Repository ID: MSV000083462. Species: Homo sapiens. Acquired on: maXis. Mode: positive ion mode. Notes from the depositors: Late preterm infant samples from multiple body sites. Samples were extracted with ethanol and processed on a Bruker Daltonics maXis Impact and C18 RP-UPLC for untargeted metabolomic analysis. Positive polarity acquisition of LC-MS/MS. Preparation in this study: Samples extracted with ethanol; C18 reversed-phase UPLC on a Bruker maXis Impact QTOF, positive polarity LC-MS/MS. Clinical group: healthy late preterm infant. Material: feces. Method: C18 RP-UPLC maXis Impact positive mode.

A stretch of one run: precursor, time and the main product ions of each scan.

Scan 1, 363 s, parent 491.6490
105.032 / 409; 149.058 / 634; 150.061 / 75; 197.010 / 73; 215.021 / 115; 267.052 / 68; 285.062 / 86; 334.093 / 999; 335.096 / 138; 371.076 / 127;
389.086 / 97; 475.101 / 303; 476.104 / 92

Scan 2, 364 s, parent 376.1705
105.032 / 234; 149.058 / 999; 150.061 / 100

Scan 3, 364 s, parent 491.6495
105.032 / 398; 149.058 / 611; 150.061 / 64; 197.010 / 65; 215.020 / 108; 267.051 / 62; 285.061 / 88; 334.092 / 999; 335.095 / 132; 371.076 / 125;
389.085 / 97; 475.100 / 285; 476.103 / 81

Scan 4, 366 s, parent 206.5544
77.038 / 115; 95.048 / 259; 105.032 / 999; 106.037 / 40; 150.983 / 511; 151.985 / 49; 160.988 / 139; 168.993 / 192; 178.999 / 255; 197.010 / 282

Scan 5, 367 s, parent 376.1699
105.032 / 189; 149.058 / 999; 150.061 / 109

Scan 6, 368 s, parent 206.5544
77.039 / 160; 81.034 / 46; 95.048 / 152; 105.033 / 999; 106.038 / 48; 117.001 / 43; 132.972 / 63; 150.982 / 585; 151.987 / 79; 160.988 / 85;
164.962 / 42; 168.991 / 258; 176.999 / 43; 179.000 / 252; 197.011 / 454

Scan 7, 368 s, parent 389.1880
105.033 / 76; 149.059 / 129; 190.948 / 50; 233.075 / 999; 234.081 / 108; 257.133 / 43; 387.215 / 49; 387.265 / 40; 389.188 / 949

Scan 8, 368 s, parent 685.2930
149.056 / 52; 245.044 / 50; 335.162 / 77; 351.155 / 64; 353.171 / 177; 367.146 / 41; 369.171 / 143; 370.177 / 44; 371.183 / 801; 372.184 / 152;
387.189 / 101; 389.192 / 999; 390.197 / 241; 391.194 / 77

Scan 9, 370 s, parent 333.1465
105.032 / 346; 149.058 / 999; 150.061 / 117; 197.009 / 55; 215.020 / 90

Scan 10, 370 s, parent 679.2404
149.057 / 60; 337.100 / 509; 338.103 / 106; 365.131 / 999; 366.134 / 212; 677.435 / 92

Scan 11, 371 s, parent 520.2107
105.032 / 117; 149.058 / 999; 150.061 / 113; 193.083 / 82; 337.122 / 47

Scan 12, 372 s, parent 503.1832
105.032 / 133; 149.057 / 999; 150.061 / 108; 193.083 / 49; 282.080 / 45

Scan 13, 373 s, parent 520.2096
105.032 / 132; 149.057 / 999; 150.061 / 93; 184.070 / 183; 193.083 / 76

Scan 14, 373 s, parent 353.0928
81.066 / 61; 93.067 / 51; 105.033 / 354; 107.084 / 41; 121.099 / 41; 123.041 / 45; 133.099 / 62; 145.096 / 41; 149.058 / 402; 149.130 / 56;
150.062 / 63; 159.116 / 52; 212.981 / 58; 233.074 / 999; 234.080 / 77; 261.217 / 96; 319.226 / 43; 337.205 / 50; 351.206 / 152

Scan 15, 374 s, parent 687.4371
245.044 / 46; 259.060 / 57; 353.171 / 105; 369.167 / 84; 371.182 / 579; 372.186 / 148; 387.189 / 62; 389.192 / 999; 390.194 / 240; 391.193 / 74;
687.440 / 51

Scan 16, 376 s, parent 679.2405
337.099 / 457; 338.102 / 82; 365.131 / 999; 366.133 / 216; 367.141 / 56; 371.179 / 41; 389.191 / 43; 677.433 / 53

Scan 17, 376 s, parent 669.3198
149.058 / 165; 163.072 / 51; 215.057 / 59; 233.067 / 131; 247.081 / 81; 337.099 / 798; 338.102 / 169; 353.075 / 108; 353.155 / 116; 353.193 / 116;
355.209 / 269; 369.191 / 81; 370.201 / 68; 371.202 / 259; 373.219 / 999; 374.224 / 209; 389.200 / 60; 391.230 / 328; 392.230 / 77; 511.151 / 106;
667.309 / 74; 669.316 / 212

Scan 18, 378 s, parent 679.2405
149.057 / 43; 245.043 / 68; 337.099 / 468; 338.102 / 82; 365.130 / 999; 366.134 / 227; 367.142 / 45; 369.166 / 48

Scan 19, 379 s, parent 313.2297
105.032 / 380; 149.057 / 999; 150.061 / 52; 313.231 / 126

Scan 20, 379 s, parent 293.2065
81.068 / 27; 91.051 / 37; 95.048 / 39; 95.084 / 26; 105.032 / 113; 109.064 / 44; 117.068 / 29; 121.062 / 64; 123.077 / 34; 133.968 / 30;
145.100 / 36; 149.057 / 34; 149.094 / 43; 150.981 / 39; 151.109 / 99; 160.987 / 31; 177.123 / 29; 178.999 / 71; 197.008 / 82; 215.021 / 85;
237.145 / 32; 293.206 / 999

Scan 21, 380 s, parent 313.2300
105.032 / 395; 149.057 / 999; 150.061 / 61; 313.230 / 153

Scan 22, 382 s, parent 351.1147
77.037 / 31; 81.067 / 46; 85.098 / 35; 89.058 / 122; 91.052 / 79; 105.033 / 196; 119.047 / 192; 133.084 / 85; 149.056 / 91; 150.983 / 82;
160.988 / 39; 163.074 / 52; 168.993 / 51; 178.999 / 32; 195.120 / 56; 212.980 / 52; 238.994 / 52; 283.023 / 115; 327.156 / 36; 349.193 / 52;
349.223 / 68; 351.114 / 999

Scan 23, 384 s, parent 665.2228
337.099 / 808; 338.102 / 160; 351.114 / 999; 352.118 / 244; 663.415 / 95

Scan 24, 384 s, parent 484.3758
71.082 / 74; 83.082 / 83; 85.098 / 109; 89.058 / 499; 105.031 / 115; 107.083 / 82; 133.083 / 999; 134.090 / 108; 139.110 / 93; 149.056 / 339;
177.110 / 466; 185.186 / 97; 215.016 / 111; 277.209 / 78; 280.259 / 125; 283.018 / 96; 327.196 / 152; 419.305 / 126; 429.293 / 81; 447.302 / 87;
467.345 / 226; 468.349 / 73

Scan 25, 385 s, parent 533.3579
105.030 / 13; 113.056 / 5; 149.057 / 116; 150.062 / 10; 193.084 / 13; 351.140 / 7; 530.340 / 6; 531.280 / 6; 531.353 / 65; 533.357 / 999

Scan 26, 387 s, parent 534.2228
105.031 / 99; 149.057 / 999; 150.060 / 109; 193.083 / 124

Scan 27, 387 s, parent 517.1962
105.031 / 102; 149.057 / 999; 150.061 / 117; 193.082 / 71

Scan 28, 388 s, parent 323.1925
109.003 / 103; 136.997 / 999; 155.007 / 131; 211.070 / 41

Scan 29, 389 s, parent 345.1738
105.031 / 999; 106.034 / 71; 149.057 / 80; 163.073 / 830; 164.075 / 59; 215.040 / 41; 233.050 / 96; 289.113 / 214; 345.172 / 606

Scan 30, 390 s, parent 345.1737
105.031 / 999; 106.035 / 112; 121.100 / 43; 163.073 / 886; 164.075 / 127; 233.051 / 56; 289.114 / 136; 291.093 / 58; 345.173 / 322
